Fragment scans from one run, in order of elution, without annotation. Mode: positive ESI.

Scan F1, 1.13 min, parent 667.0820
622.028 10000
623.029 1875
112.052 1847
455.984 736
226.076 660
540.003 472
393.987 424

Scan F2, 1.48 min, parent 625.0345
622.028 10000
623.031 2566
540.006 1620
477.990 949
475.997 488
558.013 391
393.969 332
415.976 311
331.949 281
541.001 257

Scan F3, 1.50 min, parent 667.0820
622.026 10000
623.029 1692
624.028 1475
358.823 555
113.054 499
336.189 478
444.659 478
283.031 414
484.833 400

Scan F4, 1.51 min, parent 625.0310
622.027 10000
623.032 2964
540.007 1573
477.988 859
558.010 504
541.008 440
475.990 296
393.974 286
413.976 278
455.982 222
415.972 220

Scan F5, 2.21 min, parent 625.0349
622.026 10000
623.031 2842
540.007 1013
558.014 560
477.987 552
455.982 367
541.003 274
393.970 255
475.986 253

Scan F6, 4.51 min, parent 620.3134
540.003 10000
477.986 4358
558.024 2690
541.005 2593
475.995 1597
415.971 1361
393.964 1309
455.971 1217
125.989 1093
335.202 969
232.925 916
457.981 903
478.985 792
269.935 733
353.947 733
204.969 726
287.948 726
289.938 681

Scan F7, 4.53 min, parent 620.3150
540.002 10000
558.017 2935
477.988 2357
455.984 2083
475.996 1932
393.976 1738
413.974 1125
415.970 953
457.986 799
145.061 794
269.942 777
541.003 653
290.929 640
391.975 640
289.935 618
393.945 618
247.933 529
371.963 512

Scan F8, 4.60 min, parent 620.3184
540.006 10000
558.017 3779
477.987 3711
393.972 3000
333.145 2939
455.256 2859
475.993 2330
455.985 2112
413.975 2009
352.229 1779
230.119 1672
212.110 1604
137.094 1571
415.968 1522
462.189 1177
351.956 991
291.937 970
298.110 934

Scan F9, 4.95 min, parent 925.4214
922.010 10000
923.022 3481
245.131 564
136.075 547
443.260 376
120.085 327
107.056 299
219.075 299
279.163 293
243.133 272
194.045 265
299.163 258
86.096 247
159.091 244
218.137 240
473.246 240
175.089 237
213.084 237

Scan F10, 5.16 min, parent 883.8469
136.075 10000
159.094 3684
120.080 2534
223.105 2158
201.121 1903
330.144 1788
104.055 1755
130.065 1721
251.105 1587
187.082 1426
86.096 1230
247.134 1157
316.144 1130
226.086 1110
129.101 995
231.112 874
173.091 867
310.145 861

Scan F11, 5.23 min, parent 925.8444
922.013 10000
923.017 4583
924.028 1035
136.074 986
120.079 774
223.126 746
140.071 699
173.130 665
159.095 555
480.295 534
248.113 493
115.058 486
201.089 479
695.996 479
790.901 479
227.128 473
292.225 459
103.057 452

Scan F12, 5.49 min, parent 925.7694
922.014 10000
923.008 6587
135.001 1664
924.005 1367
159.089 1188
136.075 994
298.173 629
213.087 552
229.169 546
120.076 532
210.122 525
296.127 518
84.086 511
129.105 511
132.077 504
386.168 483
196.106 476
187.106 470

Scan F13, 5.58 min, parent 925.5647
922.006 10000
923.018 3794
135.004 1154
924.032 887
187.081 621
120.083 580
921.916 580
282.140 533
240.145 521
879.674 515
921.029 479
169.139 450
346.187 432
183.154 426
337.129 402
142.063 396
84.081 385
185.124 385

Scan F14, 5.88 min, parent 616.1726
616.179 10000
557.161 7388
558.165 2213
559.167 1324
462.263 1049
614.176 972
555.162 812
135.003 595
464.239 544
167.156 537
242.985 537
179.128 531
355.181 493
410.868 486
131.079 467
139.070 454
601.164 448
269.132 442

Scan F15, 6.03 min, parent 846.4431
415.211 10000
437.192 8779
119.087 7153
281.137 3882
416.211 2600
135.080 1865
147.065 753
120.089 428
807.993 394
136.085 323
417.230 323
133.065 320
438.188 303
397.207 267
282.151 239
271.215 201

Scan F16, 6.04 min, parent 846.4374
437.193 10000
119.086 7207
415.209 7109
135.080 2781
281.136 2280
416.211 2032
282.141 648
129.056 536
120.087 494
417.214 488
438.196 380
437.118 340
85.030 301
295.115 285
328.176 268
808.005 268
216.926 222
397.210 222

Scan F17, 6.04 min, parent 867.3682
453.165 10000
454.170 2927
455.168 1248
437.185 406
456.172 330
237.115 273
135.009 252
311.258 208
627.904 208
660.083 200

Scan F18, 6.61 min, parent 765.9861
518.320 10000
519.323 2380
104.108 1946
459.243 1262
496.336 759
518.239 413
520.323 325
626.521 266
497.334 234

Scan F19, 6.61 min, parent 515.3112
459.245 10000
104.108 4189
146.982 922
460.249 714
313.270 471
86.097 367

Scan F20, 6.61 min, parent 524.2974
184.073 10000
496.342 2852
337.272 2754
104.106 2299
478.329 1885
300.008 1647
496.240 1289
479.337 1115
281.999 1051
316.024 988
313.269 841
240.105 827
512.239 743
185.077 701
350.265 694
461.283 680
419.249 673
224.099 645

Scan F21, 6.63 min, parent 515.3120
459.247 10000
104.108 3765
146.982 1176
313.276 740
460.253 442
86.099 344
415.214 313
105.110 241

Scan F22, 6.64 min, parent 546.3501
184.073 10000
104.108 3130
146.982 1138
339.286 746
185.075 681
125.000 649
86.098 584
546.353 519
528.347 357
109.102 345
258.105 278
95.083 255
147.114 243
149.136 243
340.281 234
361.276 222
485.260 215
129.058 209

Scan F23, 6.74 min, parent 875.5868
438.296 10000
439.301 1926
266.282 1315
284.296 1124
420.288 883
440.300 793
198.054 587
544.341 492
395.263 411
104.100 376
253.145 366
421.282 361
142.026 351
421.220 331
827.005 331
482.235 326
545.355 326
566.219 321

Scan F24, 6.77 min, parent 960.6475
522.355 10000
544.336 3176
184.073 3105
523.356 2795
545.346 1504
104.104 1088
524.371 885
480.334 726
135.000 681
523.296 673
338.287 620
525.365 611
317.171 593
471.950 593
153.086 566
274.089 566
704.227 531
327.124 522

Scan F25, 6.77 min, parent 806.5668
184.073 10000
544.326 1438
104.110 1217
135.003 982
806.570 869
485.265 740
146.985 619
418.163 612
486.265 562
621.481 548
185.070 527
304.007 498
653.671 491
200.125 470
147.149 463
221.106 463
545.351 448
380.230 441

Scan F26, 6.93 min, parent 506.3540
184.072 10000
104.108 4531
86.098 2002
240.100 1682
181.026 1510
506.352 1124
124.998 923
155.014 625
211.096 476
358.181 469
337.273 446
454.749 446

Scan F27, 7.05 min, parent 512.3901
312.289 10000
255.230 5181
313.297 3333
123.118 1648
102.094 1483
512.393 1108
124.122 876
140.076 867
257.250 790
271.996 665
86.101 655
339.317 636
101.026 626
262.944 597
394.390 569
335.187 559
154.002 549

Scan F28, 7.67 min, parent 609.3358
609.340 10000
135.006 1385
239.124 745
231.941 657
162.050 576
310.323 569
195.062 512
184.063 504
185.886 504
239.093 497
154.971 488
194.099 488
276.901 488
121.061 472
339.149 472
177.118 464

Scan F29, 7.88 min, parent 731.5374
184.072 10000
377.264 7104
378.264 1349
185.077 303

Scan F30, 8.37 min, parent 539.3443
539.346 10000
409.281 922
184.073 828
265.105 811
109.061 724
135.078 603
153.128 586
182.041 586
135.000 560
225.039 560
373.196 552
483.236 500

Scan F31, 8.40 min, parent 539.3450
539.345 10000
311.301 1646
256.261 804
521.341 774
259.058 623
121.104 556
409.279 556
277.150 518
140.059 466
200.857 443
409.235 436
237.106 428

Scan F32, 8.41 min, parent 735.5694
379.280 10000
184.073 9961
380.283 2556
185.075 520

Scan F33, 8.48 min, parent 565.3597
565.366 10000
435.298 1382
368.349 1251
301.117 1026
311.288 468
495.355 463
330.158 421
302.102 409
379.258 397
548.358 380
159.106 368
247.099 362
197.087 356
282.269 350
491.294 344
547.361 338

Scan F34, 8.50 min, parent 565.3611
565.361 10000
226.954 1473
435.307 1454
184.082 757
156.990 548
301.129 514
239.125 467
95.085 453
244.841 406
364.895 406
464.287 406
179.102 385

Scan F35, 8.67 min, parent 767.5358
184.073 10000
626.512 1076
625.521 1046
339.282 659
340.289 603
191.123 590
109.102 585
627.542 547
133.089 529
445.280 478
185.078 469
339.230 396
167.116 319
177.008 301
624.487 293
104.108 288
253.140 288
330.286 288

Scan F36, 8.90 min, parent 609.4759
327.225 10000
184.073 1720
328.226 1636
353.193 577
251.054 476
340.152 392
101.067 364
179.075 359
368.257 347
351.214 331
343.176 319

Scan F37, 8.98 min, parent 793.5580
184.072 10000
185.075 1357
133.088 1135
791.566 1044
249.163 970
758.565 962
780.548 954
101.097 724
314.216 691
195.099 584
186.081 576
242.143 576
205.142 567
756.541 559
129.086 543
444.293 543
435.335 535
769.535 526

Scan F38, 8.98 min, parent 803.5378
184.072 10000
185.076 379

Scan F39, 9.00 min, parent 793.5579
184.073 10000
185.076 2267
782.573 1243
758.572 1126
651.535 1087
780.541 1071
653.544 884
173.153 688
652.549 665
185.131 634
219.155 626
145.124 594
86.098 587
147.102 579
103.071 555
593.379 547
132.986 532
385.222 532

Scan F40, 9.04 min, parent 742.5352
184.072 10000
601.515 1864
602.535 1128
270.978 791
133.086 784
181.122 777
599.501 757
185.129 626
599.529 619
115.084 516
362.209 509
237.167 495
439.187 475
683.449 475
558.471 461
185.057 447
263.235 440
339.140 440

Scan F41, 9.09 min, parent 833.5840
184.073 10000
185.074 1199
829.560 1189
646.475 808
771.481 781
770.486 725
833.579 636
146.982 560
830.565 470
831.578 417
645.480 351
148.109 334
647.497 295
86.100 282
299.162 278
769.473 258
776.586 252
773.494 248

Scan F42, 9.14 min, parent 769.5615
184.073 10000
627.520 2009
766.539 1946
133.090 1448
147.100 1213
626.531 1194
758.592 1168
769.562 932
103.074 869
759.560 869
250.182 797
185.071 751
158.088 724
194.089 724
251.147 660
565.385 652
758.553 634
203.181 597

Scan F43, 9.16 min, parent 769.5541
184.072 10000
191.128 2087
758.561 1500
133.085 1287
627.531 1180
628.549 925
235.148 682
759.566 664
767.572 659
625.522 635
339.292 498
766.519 498
166.012 480
721.470 480
765.518 468
103.073 433
146.981 427
760.566 409

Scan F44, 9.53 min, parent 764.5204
184.072 10000
185.077 1801
623.507 1606
186.077 637
177.111 594
146.977 313
761.582 283
625.508 276
760.579 233
191.127 228
601.485 223
147.094 211
624.510 211

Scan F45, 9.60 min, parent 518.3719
361.191 10000
417.253 4680
305.127 2783
362.200 2255
135.002 1425
473.328 1331
171.017 698
419.266 698
407.941 641
179.071 623
418.264 594
209.095 566
498.387 566
323.168 557
291.160 538

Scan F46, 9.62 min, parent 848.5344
780.551 10000
721.463 2666
782.561 2629
781.555 2600
146.980 2527
597.484 2335
721.509 1493
723.485 1383
598.486 1227
575.496 1062
719.469 1044
722.466 1044
805.564 897
147.098 870
159.131 815
126.053 769
848.532 769
177.108 760

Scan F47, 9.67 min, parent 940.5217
804.554 10000
805.553 2952
806.567 1793
481.311 1626
807.562 1542
745.477 1048
621.474 989
746.468 746
623.497 738
205.148 662
101.058 612
599.524 570
287.035 562
907.516 562
143.112 553
146.982 553
189.116 553
253.136 553

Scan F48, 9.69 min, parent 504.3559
291.113 10000
347.176 9844
235.053 3296
348.178 2668
403.232 1642
292.121 935
236.054 766
349.185 743
365.178 561
347.126 515
184.890 502
293.114 474
319.107 378
153.090 347
132.079 342
147.118 342
111.085 333
93.069 324

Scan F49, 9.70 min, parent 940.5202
481.283 10000
804.550 2627
482.283 2576
805.553 1733
806.557 696
499.294 623
621.493 550
146.981 514
460.297 506
745.483 331
251.131 285
804.460 273
479.259 270
807.551 234
500.296 222
483.295 212

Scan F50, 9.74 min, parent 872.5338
804.550 10000
745.480 3999
805.548 3213
806.557 2744
621.473 1483
746.496 1210
146.981 1160
191.128 950
623.493 938
205.141 900
872.524 817
622.479 729
807.589 678
159.138 608
133.079 532
413.270 532
147.101 500
99.081 475

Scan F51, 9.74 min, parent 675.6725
338.340 10000
321.317 1852
303.299 1549
339.350 1398
114.093 1300
95.088 1247
359.032 1140
337.169 1051
97.105 1015
170.151 900
193.189 846
86.060 837
198.184 828
139.109 811
133.089 739
184.167 704
341.158 668
100.077 632

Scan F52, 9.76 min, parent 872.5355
804.548 10000
745.472 5044
805.545 5015
621.479 3542
146.982 2367
746.470 1719
622.489 1580
806.572 1450
89.062 847
133.088 822
147.103 608
173.155 538
203.164 503
409.180 424
184.069 414
161.117 403
599.505 403
291.156 388

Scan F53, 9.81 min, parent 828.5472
184.073 10000
645.482 6904
828.546 5591
146.981 5049
769.467 3782
646.485 2947
647.485 2896
770.488 1912
147.103 1862
86.101 1544
185.074 1385
191.134 1094
179.070 1060
771.513 1027
379.240 993
645.434 968
159.140 935
129.091 910

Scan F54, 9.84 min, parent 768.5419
184.072 10000
341.297 1757
147.098 1393
164.008 1355
627.534 920
103.077 817
203.168 817
119.084 752
161.117 700
626.533 668
89.064 654
219.171 622
133.076 590
628.526 551
243.161 525
87.081 480
598.400 480
111.116 473

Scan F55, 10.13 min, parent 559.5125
559.515 10000
226.947 766
193.083 461
557.439 444
179.103 416
149.094 378
255.123 366
279.156 344
85.068 333
175.030 333
281.136 333
309.191 327
233.143 316

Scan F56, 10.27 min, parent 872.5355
804.549 10000
805.557 4585
621.483 2751
745.469 2703
146.980 1360
746.477 1310
86.098 1221
622.495 1099
806.567 888
226.945 732
599.498 705
117.096 644
133.085 594
807.560 544
123.079 488
809.598 461
200.960 444
304.978 433

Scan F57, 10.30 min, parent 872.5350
804.549 10000
745.471 3867
805.543 3655
621.483 3259
746.482 2131
146.983 1851
622.484 1748
806.561 1250
147.104 929
599.506 881
209.079 813
183.062 758
86.094 676
807.585 676
747.502 642
191.127 615
181.129 567
237.131 567

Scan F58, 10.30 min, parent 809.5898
184.072 10000
146.981 1533
623.490 1029
805.556 964
622.495 584
185.074 522
806.559 481
807.571 439
186.076 383
314.276 380
747.498 328
806.625 258
191.133 251
203.161 215
478.314 207
103.070 202

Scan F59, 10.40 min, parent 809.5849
184.073 10000
146.983 1893
623.495 1016
805.562 936
806.565 623
622.482 602
807.556 552
809.592 539
600.517 506
185.082 451
89.065 422
226.945 330
133.087 322
314.279 313
749.515 313
433.271 309
627.518 305
103.017 297

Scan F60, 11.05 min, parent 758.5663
184.074 10000
146.984 1069
184.038 1044
186.090 1020
157.080 600
223.081 600
333.254 600
205.125 592
86.095 576
194.090 576
383.161 567
195.055 535
406.294 526
758.573 518
155.098 502
124.998 493
351.188 485
443.232 485

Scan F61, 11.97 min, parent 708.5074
607.388 10000
551.322 8813
663.450 8291
495.261 4263
608.396 4263
552.316 3003
664.457 2725
497.277 975
665.452 898
609.397 880
181.123 736
364.991 707
496.279 707
203.025 698
257.035 631
153.052 612
193.122 593
341.211 593

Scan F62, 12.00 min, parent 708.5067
551.324 10000
607.391 9121
663.453 8838
495.262 7856
608.389 5381
552.332 3591
664.455 3071
496.263 2058
665.449 939
609.387 817
553.330 784
439.195 692
497.270 499
135.001 486
341.211 453
663.381 432
90.984 411
195.096 385

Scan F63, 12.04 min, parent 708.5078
607.388 10000
551.326 9380
663.451 6875
495.262 6602
608.393 4182
552.329 3452
664.456 2561
496.268 2012
553.330 975
609.395 856
439.200 823
665.452 770
497.272 507

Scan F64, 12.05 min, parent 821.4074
685.430 10000
686.436 3269
687.439 1565
175.105 687
297.126 643
153.139 626
216.918 626
158.959 617
158.155 522
694.261 513
383.198 496

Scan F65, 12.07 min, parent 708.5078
551.323 10000
607.388 9292
495.262 6323
663.448 5244
552.328 3638
608.392 3193
664.455 2769
496.264 2120
665.458 815
439.201 742
609.394 709
553.331 565
497.267 424

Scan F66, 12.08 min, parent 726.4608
685.432 10000
686.436 5088
687.438 1290

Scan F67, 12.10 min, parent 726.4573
685.432 10000
686.434 4062
687.440 1089

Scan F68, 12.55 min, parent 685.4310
685.433 10000
317.204 1212
319.223 1048
616.504 969
369.197 782
253.095 743
311.134 704
615.521 641
263.942 571
197.079 532
395.149 532
367.050 524
385.172 524
615.486 516
413.215 508
123.042 500
201.095 500
135.004 477

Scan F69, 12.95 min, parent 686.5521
317.205 10000
318.207 877
686.560 754
162.010 424
683.616 419
357.154 409
371.187 399
369.349 394
395.161 389
165.051 370
181.084 365
318.160 355
293.137 350
301.061 340
306.161 330
440.218 330
255.162 320
294.123 311

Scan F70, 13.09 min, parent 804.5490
621.485 10000
146.982 7310
804.547 6064
745.469 5562
184.071 4292
622.487 3350
746.483 2722
86.098 1533
599.504 1147
600.502 1001
313.272 995
623.484 764
203.176 677
314.276 592
747.484 532
745.385 500
164.990 400
670.607 400

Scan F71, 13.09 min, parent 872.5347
804.553 10000
745.474 2986
805.559 2708
621.482 2065
806.559 1930
746.473 1462
622.493 1083
747.457 981
146.980 657
417.311 630
808.567 582
123.114 542
117.090 508
239.088 501
465.218 501
336.106 487
599.529 487
363.205 467

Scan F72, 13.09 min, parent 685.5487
317.205 10000
685.553 2961
318.212 1148
319.215 378
193.074 350
181.089 319
137.060 309
217.198 305
205.082 281
369.353 281
147.007 278
226.933 278
158.960 271
135.121 260
111.123 253
311.143 253
400.379 250
233.225 236

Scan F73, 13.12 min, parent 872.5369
804.553 10000
805.553 4688
745.474 3877
621.488 2983
806.551 2502
746.479 2028
622.491 1354
146.980 707
807.573 631
621.435 577
623.499 442
283.167 399
123.043 378
460.976 361
643.116 361
805.475 356
226.955 351
421.251 345

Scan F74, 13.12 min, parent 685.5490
317.206 10000
685.548 4929
318.207 2139
595.277 544
193.195 506
197.076 500
195.094 494
123.117 475
329.199 456
683.341 443
387.111 411
398.027 405
437.194 405
179.076 399
153.163 392
343.117 386
434.948 380
280.119 367

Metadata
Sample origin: Mus musculus
Acquired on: maXis 4G
Preparation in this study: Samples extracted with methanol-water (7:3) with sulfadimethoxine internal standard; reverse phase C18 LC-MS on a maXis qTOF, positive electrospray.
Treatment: vehicle
Material: esophagus
Extract: methanol-water (7:3)
Project: Bile acids gavage experiment
